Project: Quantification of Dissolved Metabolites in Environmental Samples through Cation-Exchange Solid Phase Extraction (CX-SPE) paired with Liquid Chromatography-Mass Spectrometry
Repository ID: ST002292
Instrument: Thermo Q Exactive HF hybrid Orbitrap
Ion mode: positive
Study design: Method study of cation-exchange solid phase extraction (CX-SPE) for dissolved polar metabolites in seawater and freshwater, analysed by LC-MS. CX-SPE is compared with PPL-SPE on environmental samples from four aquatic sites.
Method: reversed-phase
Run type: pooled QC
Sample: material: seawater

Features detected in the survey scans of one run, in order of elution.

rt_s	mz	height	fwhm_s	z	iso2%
474	300.217	1.4e5	3	1	-
474	208.596	9.6e4	3	-	-
474	244.227	5.5e4	15	-	-
474	195.138	9.3e4	4	-	-
475	98.512	4.4e5	218	-	-
475	116.002	1.8e5	117	-	-
475	283.097	9.9e4	3	-	-
475	171.138	4.9e4	13	-	-
475	260.201	4.5e4	4	-	-
475	172.170	2.2e5	3	-	-
475	209.077	1.5e5	18	-	-
475	364.191	9.3e4	6	1	-
476	193.564	1.2e5	5	2	-
476	262.238	7.1e4	14	-	-
476	323.269	5.6e4	2	-	-
476	186.185	1.3e5	4	-	-
476	141.051	1.3e5	114	-	-
477	289.249	1.3e5	6	-	-
477	266.173	1.2e5	6	-	-
478	94.546	9.3e4	5	-	-
478	180.175	5.2e4	6	-	-
478	159.006	4.6e4	65	-	-
478	447.347	1.6e5	1	-	-
478	319.139	1.4e5	3	-	-
478	364.197	9.3e4	3	-	-
478	392.288	7.8e4	1	-	-
478	341.121	7.1e4	3	-	-
478	182.599	4.6e4	6	-	-
479	247.165	2.9e5	3	1	-
479	331.133	9.4e4	6	-	-
479	384.181	8.7e4	4	1	-
479	306.025	7.5e4	6	-	-
479	269.147	2.7e5	3	-	-
479	292.223	1.5e5	3	1	-
479	101.985	1.1e5	182	-	-
479	111.969	6.2e4	17	-	-
479	130.086	7.4e4	4	-	-
479	231.159	5.7e4	3	-	-
480	232.191	6.3e4	9	-	-
480	421.048	1.9e5	8	1	39
480	268.154	1.1e5	6	-	-
481	245.078	2.2e5	9	1	-
481	192.565	8.4e4	4	-	-
481	102.092	2.7e5	15	-	-
481	150.014	9.1e4	96	-	-
481	190.050	1.4e5	25	-	-
481	227.983	7.3e4	74	-	-
481	229.075	4.9e4	4	-	-
482	179.107	9.0e4	5	-	-
482	220.070	5.5e4	5	-	-
482	141.983	5.5e4	14	-	-
482	103.038	1.2e5	267	-	-
482	163.133	8.5e4	79	-	-
482	183.989	6.9e4	18	-	-
482	129.979	5.7e4	122	-	-
482	99.532	7.7e4	46	-	-
482	319.133	6.6e4	6	-	-
483	152.995	2.7e5	280	-	-
483	179.064	4.4e4	93	-	-
483	429.221	6.3e4	3	-	-
483	158.986	7.7e4	424	-	-
483	102.014	6.8e4	52	-	-
483	305.207	6.0e4	72	-	-
484	190.541	3.4e5	3	2	-
484	219.047	1.6e5	4	-	-
484	211.054	8.6e4	3	-	-
484	198.527	5.0e4	4	-	-
484	215.164	4.5e4	7	-	-
484	111.522	4.5e4	5	-	-
484	252.243	1.9e5	10	-	-
484	225.091	9.4e4	32	-	-
484	126.990	7.4e4	128	-	-
484	222.502	6.0e4	2	-	-
484	200.033	5.3e4	42	-	-
484	264.105	4.7e4	3	-	-
485	276.196	6.1e4	3	-	-
485	111.522	5.2e4	2	-	-
485	183.989	7.3e4	100	-	-
486	222.500	7.4e4	9	-	-
486	291.113	5.6e4	2	-	-
486	235.075	5.3e4	3	-	-
486	403.082	4.9e4	10	-	-
486	478.151	9.2e4	3	-	-
487	284.128	8.5e4	14	-	-
487	331.190	7.4e4	4	-	-
487	199.169	6.4e4	3	-	-
487	242.118	4.5e4	18	-	-
488	255.102	4.7e4	3	-	-
488	233.117	1.7e5	3	1	-
488	245.117	6.0e4	3	-	-
489	132.004	8.6e4	183	-	-
489	152.036	8.6e4	196	-	-
489	222.502	5.9e4	1	-	-
489	111.522	4.9e4	11	-	-
489	181.090	1.4e5	32	2	-
490	336.160	8.5e4	4	-	-
490	325.126	5.1e4	32	-	-
490	142.123	4.7e4	15	-	-
490	116.053	5.7e4	36	-	-
490	227.203	6.7e4	13	-	-
491	239.164	1.8e5	3	1	-
491	256.191	1.2e5	3	-	-
491	267.138	5.2e4	3	-	-
491	315.149	9.4e4	7	-	-
491	284.222	8.0e4	4	-	-
492	191.107	6.6e4	4	-	-
492	115.958	5.6e4	93	-	-
492	171.006	2.7e5	377	-	-
492	267.207	7.7e4	17	-	-
492	135.044	4.9e4	30	-	-
492	279.159	4.9e4	15	-	-
492	247.178	4.7e4	21	-	-
492	235.169	4.7e4	82	-	-
493	167.999	1.3e5	198	-	-
493	226.193	6.1e4	19	-	-
493	391.285	3.0e5	2	-	-
493	102.092	2.4e5	4	-	-
493	447.347	1.1e5	1	-	-
493	221.084	4.7e4	3	-	-
494	239.107	3.2e5	3	1	-
494	200.570	7.1e4	2	-	-
494	297.112	5.1e4	3	-	-
494	201.091	5.1e4	6	-	-
494	279.102	4.5e4	2	-	-
495	102.092	2.5e5	4	-	-
495	183.140	6.8e4	29	-	-
495	146.039	5.9e4	69	-	-
495	174.995	4.9e4	106	-	-
497	227.203	6.1e4	8	-	-
497	264.232	4.6e4	5	-	-
497	448.249	8.2e4	4	-	-
497	277.180	5.5e4	6	-	-
498	165.983	5.8e4	287	-	-
498	111.520	4.9e4	19	-	-
498	319.133	2.5e5	4	1	-
498	155.994	1.8e5	271	-	-
498	371.233	7.6e4	4	-	-
498	220.070	4.6e4	4	-	-
499	255.102	1.3e5	4	-	-
499	470.233	5.0e4	8	-	-
499	189.091	6.4e4	4	-	-
500	102.092	2.4e5	3	-	-
500	209.077	1.1e5	30	-	-
500	421.048	8.2e4	6	-	-
500	119.090	6.5e4	310	-	-
500	257.168	9.5e4	18	-	-
500	341.244	9.0e4	8	1	-
500	460.195	8.0e4	12	-	-
500	111.522	4.5e4	14	-	-
500	222.499	6.2e4	3	-	-
501	320.165	5.5e4	11	-	-
501	275.164	1.7e5	6	1	-
502	350.175	7.8e4	6	-	-
502	141.984	5.5e4	8	-	-
502	412.067	5.3e4	7	-	-
502	440.153	4.5e4	2	-	-
502	128.036	5.0e4	63	-	-
503	420.166	1.1e5	5	1	-
503	237.091	9.7e4	10	-	-
503	314.139	5.2e4	6	-	-
503	342.134	4.6e4	6	-	-
504	200.572	3.0e5	3	2	-
504	284.168	2.7e5	3	1	-
504	168.010	9.5e4	295	-	-
504	188.563	4.2e5	5	-	-
504	392.134	2.6e5	6	1	-
504	397.090	9.0e4	4	-	-
504	256.137	2.0e5	3	1	-
505	102.092	2.3e5	5	-	-
505	315.159	5.0e4	4	-	-
506	95.086	7.1e4	11	-	-
506	229.180	5.3e4	8	-	-
506	273.254	2.7e5	8	1	-
506	175.148	6.4e4	8	-	-
506	109.102	5.2e4	15	-	-
506	101.980	5.1e4	3	-	-
507	211.169	9.5e4	9	-	-
507	267.102	5.2e4	3	-	-
507	250.178	2.5e5	9	-	-
507	193.159	9.4e4	9	-	-
508	251.107	1.5e5	3	-	-
508	102.092	2.2e5	5	-	-
508	174.602	5.3e4	8	-	-
508	269.117	9.4e4	3	-	-
508	223.112	6.1e4	3	-	-
508	528.130	4.9e4	8	-	-
509	252.244	1.3e5	10	1	-
509	354.170	7.1e4	4	-	-
509	442.202	5.7e4	11	-	-
509	211.075	9.3e4	3	-	-
509	220.079	4.8e4	51	-	-
510	319.133	8.9e4	5	1	-
510	101.980	5.2e4	3	-	-
511	412.176	6.5e4	5	-	-
512	102.092	2.6e5	1	-	-
512	228.105	7.4e4	5	-	-
512	470.233	6.6e4	7	1	-
512	172.170	3.3e5	3	1	-
512	188.563	3.2e5	1	-	-
512	331.133	1.2e5	5	-	-
